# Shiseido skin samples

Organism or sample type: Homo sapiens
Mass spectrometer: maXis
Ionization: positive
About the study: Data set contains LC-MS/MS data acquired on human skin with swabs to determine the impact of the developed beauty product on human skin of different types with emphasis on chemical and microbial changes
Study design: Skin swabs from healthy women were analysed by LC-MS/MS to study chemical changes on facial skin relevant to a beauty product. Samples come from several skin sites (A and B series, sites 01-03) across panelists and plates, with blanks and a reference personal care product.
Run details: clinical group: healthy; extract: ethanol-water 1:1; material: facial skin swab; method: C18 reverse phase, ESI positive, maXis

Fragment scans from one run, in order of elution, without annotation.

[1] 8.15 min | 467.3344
(162.904 5)
(189.054 6)
(214.177 3)
(263.243 6)
(283.105 4)
(292.121 5)
(329.199 2)
(345.807 4)
(449.237 3)
(449.342 3)
(454.269 5)
(463.923 3)
(465.374 3)
(467.330 100)

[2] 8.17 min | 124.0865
(123.055 6)
(123.091 15)
(124.054 9)
(124.086 100)
(124.129 6)

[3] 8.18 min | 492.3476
(182.094 21)
(219.067 22)
(250.088 38)
(251.070 54)
(252.077 32)
(325.322 28)
(361.854 20)
(363.199 100)
(364.199 53)
(380.212 24)
(380.260 29)
(462.870 25)
(475.294 22)
(489.299 22)

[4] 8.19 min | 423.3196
(123.142 4)
(150.966 9)
(158.992 5)
(181.002 3)
(183.991 6)
(185.003 4)
(189.010 12)
(209.078 5)
(284.814 5)
(285.136 4)
(310.309 5)
(376.248 4)
(395.230 13)
(423.318 100)

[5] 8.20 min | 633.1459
(117.110 17)
(175.129 14)
(203.018 14)
(226.036 16)
(311.239 13)
(348.205 18)
(357.071 18)
(390.277 14)
(393.302 14)
(394.375 18)
(439.022 15)
(571.396 13)
(586.340 16)
(633.152 100)

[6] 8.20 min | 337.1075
(192.107 10)
(192.174 11)
(260.029 19)
(293.860 15)
(307.129 11)
(330.891 11)
(335.117 9)
(337.104 100)

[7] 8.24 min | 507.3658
(120.945 7)
(177.080 8)
(195.104 7)
(196.112 7)
(236.037 5)
(311.291 13)
(313.269 6)
(346.787 6)
(400.831 5)
(439.327 5)
(462.322 6)
(480.208 6)
(498.989 6)
(507.363 100)

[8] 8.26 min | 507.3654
(213.007 5)
(221.178 8)
(223.051 6)
(264.124 6)
(311.305 8)
(313.291 8)
(314.272 5)
(337.166 5)
(369.119 7)
(371.997 8)
(421.064 6)
(440.091 5)
(504.476 5)
(507.367 100)

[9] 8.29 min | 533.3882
(85.103 7)
(133.088 7)
(140.067 7)
(251.120 9)
(281.287 6)
(309.274 8)
(311.298 8)
(349.152 8)
(368.284 11)
(386.803 6)
(398.845 8)
(400.294 7)
(531.396 10)
(533.385 100)

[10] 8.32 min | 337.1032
(80.947 8)
(184.884 13)
(272.878 18)
(313.869 11)
(335.164 15)
(335.209 7)
(337.103 100)

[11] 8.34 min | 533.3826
(133.084 29)
(205.117 25)
(274.934 26)
(277.182 17)
(329.937 12)
(364.833 18)
(395.948 26)
(475.292 17)
(484.355 22)
(497.076 23)
(498.800 25)
(520.685 24)
(531.360 32)
(533.386 100)

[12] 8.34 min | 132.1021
(86.095 61)
(109.018 55)
(115.963 29)
(116.120 17)
(132.100 100)

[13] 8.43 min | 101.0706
(89.003 22)
(98.506 24)
(101.071 100)

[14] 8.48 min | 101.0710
(101.071 100)
(101.184 13)
(101.215 5)
(101.258 5)

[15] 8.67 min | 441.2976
(180.861 66)
(204.874 54)
(217.222 68)
(240.888 57)
(241.177 100)
(310.302 81)
(339.153 55)
(347.316 43)
(425.382 85)

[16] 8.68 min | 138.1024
(97.076 31)
(138.103 100)

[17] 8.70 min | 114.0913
(113.034 11)
(114.068 21)
(114.091 100)

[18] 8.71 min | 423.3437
(128.150 10)
(180.963 11)
(237.177 10)
(278.905 4)
(308.888 8)
(360.850 7)
(361.818 9)
(367.162 6)
(374.982 6)
(385.246 9)
(403.324 5)
(408.309 8)
(421.299 8)
(423.341 100)

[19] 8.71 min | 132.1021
(106.046 6)
(108.907 7)
(116.970 28)
(132.100 100)

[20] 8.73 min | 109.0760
(90.508 46)
(99.510 23)
(109.072 100)

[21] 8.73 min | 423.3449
(173.132 9)
(184.888 10)
(227.207 6)
(269.240 11)
(273.269 11)
(294.139 7)
(384.746 8)
(403.782 10)
(421.245 10)
(423.345 100)

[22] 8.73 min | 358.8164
(133.974 22)
(190.901 100)
(311.923 21)
(313.192 21)
(320.860 26)
(327.794 13)
(351.839 25)
(357.229 29)

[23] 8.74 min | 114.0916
(111.514 10)
(114.090 100)

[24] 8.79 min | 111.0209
(110.072 100)
(110.519 25)
(111.056 47)
(111.091 21)

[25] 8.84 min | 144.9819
(86.995 21)
(121.967 53)
(122.046 4)
(144.981 100)

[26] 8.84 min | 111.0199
(110.072 100)
(110.959 26)
(111.056 62)
(111.076 29)
(111.090 63)

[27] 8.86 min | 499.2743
(184.892 9)
(237.038 9)
(277.875 10)
(284.807 15)
(314.281 9)
(347.783 13)
(373.194 4)
(425.240 17)
(456.306 15)
(458.334 3)
(461.001 7)
(497.365 10)
(499.278 100)

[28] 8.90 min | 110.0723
(109.075 49)
(110.072 100)
(110.111 13)
(110.336 4)

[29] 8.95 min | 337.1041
(153.127 23)
(168.974 13)
(274.109 21)
(318.854 16)
(319.294 12)
(321.311 15)
(337.100 100)

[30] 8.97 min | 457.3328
(109.105 10)
(162.022 10)
(188.978 16)
(215.111 12)
(257.891 8)
(289.236 9)
(311.222 8)
(312.223 11)
(383.274 14)
(386.777 9)
(423.141 10)
(452.981 8)
(454.368 8)
(457.329 100)

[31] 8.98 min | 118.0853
(117.111 15)
(117.485 5)
(118.089 100)

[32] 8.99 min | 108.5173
(108.051 100)
(108.078 21)

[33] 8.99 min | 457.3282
(95.044 9)
(162.908 4)
(216.198 5)
(217.180 5)
(316.178 6)
(329.251 5)
(340.951 4)
(388.283 6)
(401.295 7)
(411.364 10)
(429.994 8)
(441.325 8)
(455.328 7)
(457.333 100)

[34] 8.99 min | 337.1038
(169.874 4)
(304.311 3)
(335.147 15)
(335.181 17)
(335.398 5)
(337.106 100)

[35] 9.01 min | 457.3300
(188.907 9)
(191.906 15)
(204.080 11)
(208.918 6)
(283.997 8)
(289.234 7)
(311.216 7)
(320.244 10)
(383.265 7)
(399.291 5)
(413.884 11)
(454.817 11)
(455.333 14)
(457.331 100)

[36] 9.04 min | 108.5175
(93.042 100)

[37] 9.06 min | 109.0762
(99.513 20)
(109.077 100)

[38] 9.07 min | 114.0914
(101.507 11)
(114.091 100)

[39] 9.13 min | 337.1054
(101.088 20)
(170.152 7)
(195.169 8)
(241.232 16)
(282.156 17)
(319.291 14)
(333.668 13)
(337.107 100)

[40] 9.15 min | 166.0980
(107.047 12)
(124.080 5)
(125.088 19)
(151.095 4)
(166.101 100)

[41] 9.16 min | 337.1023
(84.055 66)
(149.135 74)
(165.095 31)
(228.893 82)
(278.083 47)
(291.154 41)
(303.103 100)
(319.290 82)

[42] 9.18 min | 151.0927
(109.074 65)
(124.087 100)
(132.969 62)
(133.073 57)

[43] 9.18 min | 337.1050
(85.109 11)
(108.059 21)
(109.874 12)
(172.962 20)
(184.161 14)
(193.077 17)
(238.183 14)
(297.331 21)
(335.236 16)
(337.105 100)

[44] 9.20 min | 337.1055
(177.167 10)
(187.118 12)
(276.923 9)
(293.199 10)
(307.931 7)
(334.252 3)
(337.104 100)

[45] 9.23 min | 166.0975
(124.089 100)
(146.936 31)
(149.127 6)

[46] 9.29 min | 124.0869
(105.955 1)
(124.087 100)

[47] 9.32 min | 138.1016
(97.073 51)
(138.103 100)

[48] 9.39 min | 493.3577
(101.074 19)
(145.130 17)
(158.970 26)
(170.961 16)
(183.143 21)
(196.102 13)
(255.250 15)
(324.971 14)
(374.280 20)
(399.268 12)
(441.326 15)
(446.810 17)
(450.259 14)
(493.361 100)

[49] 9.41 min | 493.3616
(149.123 8)
(185.006 15)
(188.900 11)
(226.948 10)
(227.032 7)
(282.288 21)
(295.063 9)
(326.089 8)
(401.306 9)
(441.324 12)
(475.306 11)
(477.422 7)
(491.393 10)
(493.359 100)

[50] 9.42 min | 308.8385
(99.042 81)
(129.090 100)
(166.164 84)
(251.185 57)
(251.302 68)
(273.181 81)
(284.894 59)
(307.191 73)

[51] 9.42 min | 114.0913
(113.105 12)
(114.091 100)
(114.277 3)

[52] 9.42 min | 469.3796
(131.111 29)
(135.016 23)
(158.963 16)
(165.133 21)
(228.802 23)
(237.257 10)
(287.168 11)
(301.014 12)
(389.127 17)
(424.892 12)
(437.100 10)
(469.382 100)

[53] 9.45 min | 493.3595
(158.966 4)
(217.181 6)
(266.072 4)
(278.147 3)
(288.954 6)
(337.846 3)
(419.229 4)
(435.436 4)
(459.329 4)
(471.037 4)
(471.338 4)
(472.891 4)
(473.347 4)
(493.361 100)

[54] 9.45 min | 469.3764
(80.968 14)
(113.096 19)
(183.210 19)
(203.132 23)
(279.179 14)
(287.188 18)
(295.806 9)
(306.375 19)
(325.821 11)
(365.307 11)
(379.317 19)
(452.363 9)
(466.915 11)
(469.376 100)

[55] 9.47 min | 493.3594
(145.122 22)
(158.957 12)
(218.918 14)
(227.193 12)
(254.255 15)
(289.240 10)
(323.250 11)
(336.195 10)
(383.289 10)
(402.294 12)
(403.297 10)
(459.331 10)
(460.324 13)
(493.363 100)

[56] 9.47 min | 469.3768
(91.080 20)
(145.122 11)
(190.901 13)
(244.870 15)
(253.010 9)
(302.217 8)
(388.033 7)
(393.949 13)
(467.254 15)
(467.333 8)
(469.376 100)

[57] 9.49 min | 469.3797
(127.113 12)
(171.140 11)
(185.160 9)
(201.064 8)
(204.063 10)
(210.176 15)
(240.240 9)
(289.245 10)
(298.807 6)
(301.127 13)
(350.246 8)
(397.782 10)
(421.806 8)
(469.376 100)

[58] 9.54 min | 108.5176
(108.089 100)
(108.517 73)
(108.551 94)
(108.655 50)

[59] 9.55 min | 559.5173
(172.952 17)
(180.871 13)
(221.188 17)
(299.089 15)
(309.275 13)
(322.216 11)
(391.120 7)
(393.188 12)
(459.702 19)
(497.315 7)
(514.884 9)
(556.004 11)
(559.520 100)

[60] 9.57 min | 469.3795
(82.949 11)
(170.034 14)
(204.116 11)
(208.931 11)
(251.278 9)
(267.051 8)
(287.178 12)
(360.330 10)
(400.903 10)
(400.992 11)
(421.784 8)
(451.460 11)
(467.239 8)
(469.379 100)

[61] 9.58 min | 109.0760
(100.016 19)
(109.076 100)

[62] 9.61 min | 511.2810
(101.071 21)
(142.938 100)
(143.942 23)
(144.934 44)
(160.945 25)
(208.893 13)
(214.148 22)
(216.938 34)
(284.819 15)
(469.387 21)
(470.375 17)
(490.785 21)
(509.313 26)
(509.534 18)

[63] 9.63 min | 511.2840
(106.035 13)
(142.938 100)
(160.948 23)
(191.819 9)
(216.912 11)
(241.089 18)
(323.258 11)
(359.895 15)
(377.210 18)
(403.219 10)
(465.773 11)
(469.388 19)
(470.378 18)
(508.471 10)

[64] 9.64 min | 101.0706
(100.076 11)
(100.507 11)
(100.749 5)
(101.071 100)
(101.247 4)

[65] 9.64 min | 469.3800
(82.947 20)
(99.119 15)
(185.106 15)
(218.100 13)
(287.174 12)
(302.193 17)
(305.182 12)
(334.993 14)
(340.980 13)
(398.919 11)
(404.861 11)
(427.981 15)
(433.450 18)
(469.381 100)

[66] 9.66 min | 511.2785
(107.964 8)
(142.937 100)
(143.102 11)
(143.937 11)
(144.943 11)
(164.075 12)
(241.040 9)
(254.253 10)
(281.107 9)
(294.934 11)
(342.827 11)
(469.373 12)
(472.936 11)
(509.501 13)

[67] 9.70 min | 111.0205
(108.577 100)

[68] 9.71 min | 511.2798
(101.056 25)
(142.939 100)
(180.960 19)
(226.192 26)
(254.246 53)
(256.257 21)
(271.275 23)
(282.278 37)
(283.019 30)
(283.295 23)
(338.795 20)
(383.025 23)
(509.506 73)
(509.567 24)

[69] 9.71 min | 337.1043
(80.948 8)
(121.955 16)
(133.095 8)
(172.006 13)
(190.899 14)
(319.210 7)
(335.163 7)
(335.208 9)
(337.106 100)

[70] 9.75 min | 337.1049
(82.949 7)
(115.963 12)
(133.082 16)
(157.122 9)
(181.074 8)
(244.991 7)
(269.944 5)
(283.914 6)
(335.180 9)
(335.199 9)
(337.110 100)

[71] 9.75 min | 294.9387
(82.952 41)
(90.978 26)
(158.964 100)
(159.849 12)
(212.084 30)
(226.952 17)
(255.132 21)
(256.162 11)
(293.179 23)
(294.943 16)

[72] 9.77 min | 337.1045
(132.989 13)
(170.992 11)
(226.954 12)
(242.855 5)
(268.068 6)
(269.003 10)
(301.081 9)
(337.100 100)

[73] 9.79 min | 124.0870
(105.951 1)
(124.088 100)

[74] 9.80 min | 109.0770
(107.967 18)
(109.074 100)

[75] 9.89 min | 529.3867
(134.998 5)
(142.937 7)
(158.965 5)
(167.122 7)
(190.900 11)
(226.926 5)
(226.950 7)
(268.973 10)
(357.927 6)
(385.288 6)
(473.343 6)
(513.276 5)
(527.114 6)
(529.384 100)

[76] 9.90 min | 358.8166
(205.121 21)
(225.104 31)
(230.908 20)
(304.136 20)
(356.840 25)
(357.168 16)
(357.223 100)

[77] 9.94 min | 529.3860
(90.976 16)
(142.943 6)
(158.965 15)
(190.904 5)
(191.020 6)
(220.159 8)
(222.974 6)
(226.952 15)
(257.197 7)
(260.955 7)
(329.240 5)
(388.282 5)
(486.968 5)
(529.388 100)

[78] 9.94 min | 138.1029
(80.952 14)
(138.101 100)

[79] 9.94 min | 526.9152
(133.091 100)
(142.939 70)
(158.969 77)
(184.893 60)
(190.056 76)
(226.953 69)
(256.163 64)
(310.900 57)
(342.763 72)
(347.844 78)
(399.269 60)
(410.750 82)
(457.967 66)
(488.154 70)

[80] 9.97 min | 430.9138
(90.974 24)
(158.963 49)
(224.928 17)
(226.953 100)
(227.001 25)
(300.855 15)
(304.272 20)
(307.764 24)
(338.865 20)
(383.012 22)
(405.844 12)
(406.851 26)
(410.866 20)
(429.278 25)

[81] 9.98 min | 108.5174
(77.994 26)
(87.004 94)
(88.003 36)
(89.009 58)
(89.962 83)
(90.947 23)
(91.007 25)
(91.030 49)
(92.947 38)
(96.010 45)
(97.008 44)
(97.029 43)
(98.012 100)
(100.013 85)

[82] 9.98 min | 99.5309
(74.936 8)
(78.995 11)
(79.018 26)
(82.011 6)
(88.004 24)
(88.023 100)
(89.002 34)
(89.022 10)
(96.926 9)
(97.011 25)
(97.028 30)
(98.006 10)

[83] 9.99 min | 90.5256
(79.018 80)
(88.023 100)
(88.146 5)

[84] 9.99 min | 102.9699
(79.017 5)
(82.024 8)
(84.960 100)
(84.987 5)
(88.023 36)
(97.028 18)
(102.970 40)

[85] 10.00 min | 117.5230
(99.948 18)
(100.025 100)

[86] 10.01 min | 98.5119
(79.017 37)
(80.993 8)
(87.004 92)
(88.005 14)
(88.023 100)
(90.941 6)
(90.993 4)
(94.989 6)
(96.010 62)
(96.882 7)
(97.005 7)

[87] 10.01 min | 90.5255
(79.016 26)
(88.023 100)
(89.000 5)

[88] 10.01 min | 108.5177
(76.931 13)
(77.999 36)
(86.012 19)
(87.004 100)
(89.962 22)
(90.948 38)
(95.013 15)
(95.990 16)
(96.008 66)
(97.030 23)
(98.014 14)
(99.948 13)
(105.014 15)
(107.015 17)

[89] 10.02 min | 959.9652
(207.133 10)
(214.934 10)
(232.886 6)
(768.143 14)
(775.539 6)
(827.750 16)
(843.620 6)
(871.930 7)
(947.739 4)
(957.958 2)
(959.971 100)
